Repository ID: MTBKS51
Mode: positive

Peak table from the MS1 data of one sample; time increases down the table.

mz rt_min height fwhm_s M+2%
357.269 16.25 1.0e2 8 -
644.208 16.25 1.0e2 3 -
434.374 16.25 8.9e1 9 -
445.126 16.25 8.2e1 2 -
446.372 16.25 8.1e1 4 -
353.288 16.25 8.1e1 3 -
638.543 16.25 7.5e1 7 -
372.108 16.25 7.2e1 3 -
409.359 16.25 6.9e1 4 -
728.669 16.25 6.6e1 4 -
273.172 16.25 6.5e1 30 -
634.154 16.25 6.2e1 2 -
141.966 16.25 5.8e1 3 -
387.273 16.25 3.9e1 4 -
371.106 16.26 1.7e2 4 -
489.410 16.26 1.6e2 3 -
690.671 16.26 1.3e2 4 -
583.597 16.26 1.3e2 41 -
543.459 16.26 1.2e2 4 -
483.467 16.26 1.1e2 8 -
541.552 16.26 1.0e2 24 -
680.692 16.26 9.5e1 6 -
542.563 16.26 9.4e1 27 -
597.617 16.26 8.8e1 18 -
570.600 16.26 6.8e1 20 -
632.198 16.26 6.7e1 3 -
407.337 16.26 6.6e1 10 -
373.107 16.26 5.3e1 2 -
217.113 16.26 5.2e1 4 -
490.427 16.27 1.6e2 3 -
452.409 16.27 1.5e2 4 -
396.341 16.27 1.5e2 11 -
573.508 16.27 1.3e2 5 -
555.565 16.27 1.2e2 4 -
513.415 16.27 1.2e2 16 -
639.652 16.27 8.3e1 4 -
659.523 16.27 7.8e1 3 -
429.324 16.27 7.8e1 7 -
483.377 16.27 7.1e1 3 -
485.491 16.27 6.0e1 10 -
